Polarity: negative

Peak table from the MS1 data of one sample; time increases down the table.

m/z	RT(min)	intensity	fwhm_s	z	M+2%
183.863	15.06	1.3e1	8	-	-
213.865	15.06	9.1e0	6	-	-
744.497	15.07	1.9e1	5	-	-
189.861	15.07	1.8e1	5	-	-
216.856	15.08	4.5e1	6	-	-
113.929	15.08	3.6e1	10	-	-
172.872	15.08	2.2e1	6	-	-
134.896	15.08	1.8e1	4	-	-
451.333	15.09	3.8e1	4	-	-
651.247	15.09	3.1e1	4	-	-
708.470	15.09	2.8e1	5	-	-
709.455	15.09	1.5e1	5	-	-
293.183	15.10	2.0e1	3	-	-
667.244	15.11	2.6e1	3	-	-
101.934	15.12	4.4e1	22	-	-
276.793	15.12	2.1e1	4	-	-
169.879	15.12	1.3e1	4	-	-
272.799	15.13	2.7e1	5	-	-
805.666	15.13	1.4e1	7	-	-
451.339	15.14	3.9e1	7	-	-
113.932	15.14	3.5e1	10	-	-
635.258	15.14	2.7e1	7	-	-
184.865	15.14	2.4e1	5	-	-
822.480	15.14	1.9e1	6	-	-
815.482	15.14	2.4e1	4	-	-
684.512	15.14	2.1e1	9	-	-
1119.837	15.14	1.7e1	4	-	-
174.868	15.15	4.1e1	22	-	-
709.487	15.15	1.6e1	5	-	-
141.926	15.15	1.6e1	6	-	-
145.928	15.15	1.5e1	5	-	-
325.183	15.17	4.2e1	6	-	-
102.937	15.17	2.3e1	9	-	-
299.788	15.18	2.3e1	7	-	-
465.338	15.19	3.6e1	7	-	-
807.488	15.19	2.6e1	9	-	-
979.750	15.19	1.2e1	3	-	-
465.347	15.20	3.2e1	4	-	-
681.461	15.21	2.7e1	4	-	-
197.863	15.21	1.7e1	3	-	-
272.798	15.22	2.5e1	3	-	-
686.500	15.23	5.6e1	6	-	-
705.464	15.23	5.0e1	8	-	-
142.938	15.23	2.3e1	4	-	-
176.867	15.23	2.1e1	11	-	-
198.867	15.23	1.4e1	9	-	-
201.864	15.25	2.8e1	15	-	-
113.929	15.25	4.3e1	12	-	-
125.932	15.26	5.8e1	34	-	-
118.932	15.26	3.7e1	14	-	-
183.862	15.26	2.1e1	4	-	-
273.791	15.26	1.2e1	4	-	-
925.240	15.28	2.7e1	14	1	-
712.517	15.28	2.4e1	4	-	-
709.509	15.28	1.6e1	5	-	-
713.189	15.29	3.1e1	10	-	-
669.518	15.29	2.8e1	6	-	-
101.937	15.30	4.8e1	6	-	-
925.218	15.30	2.5e1	5	-	-
145.931	15.30	1.3e1	5	-	-
134.897	15.31	2.4e1	13	-	-
283.782	15.31	2.1e1	8	-	-
915.686	15.31	1.8e1	3	-	-
686.486	15.31	5.3e1	5	-	-
114.940	15.31	4.6e1	4	-	-
1105.867	15.31	4.0e1	3	-	-
118.931	15.31	3.8e1	5	-	-
697.500	15.31	3.0e1	6	-	-
198.870	15.31	1.3e1	4	-	-
216.859	15.32	6.7e1	26	-	-
274.790	15.32	3.3e1	6	-	-
1120.862	15.32	2.4e1	7	-	-
1133.849	15.32	1.8e1	6	-	-
461.121	15.33	2.4e1	5	-	-
452.333	15.33	1.8e1	4	-	-
512.615	15.33	1.0e1	4	-	-
705.472	15.34	4.5e1	5	-	-
697.487	15.34	2.7e1	8	-	-
172.874	15.34	1.2e1	3	-	-
759.479	15.35	5.8e1	6	1	-
572.436	15.35	1.7e1	5	-	-
995.550	15.35	1.3e1	8	-	-
260.801	15.35	1.1e1	2	-	-
118.928	15.36	3.0e1	6	-	-
741.490	15.36	2.4e1	4	-	-
325.187	15.36	2.8e1	6	-	-
292.785	15.36	9.9e0	4	-	-
686.500	15.37	5.8e1	6	-	-
272.797	15.37	2.6e1	7	-	-
1134.830	15.37	1.8e1	3	-	-
739.205	15.37	1.8e1	6	-	-
451.333	15.38	5.2e1	7	-	-
293.183	15.38	3.5e1	7	-	-
740.175	15.38	1.2e1	4	-	-
795.531	15.39	3.6e1	7	-	-
325.194	15.39	3.1e1	6	-	-
374.726	15.39	2.0e1	5	-	-
457.325	15.40	1.8e1	6	-	-
274.797	15.41	4.6e1	18	-	-
708.484	15.41	3.1e1	9	-	-
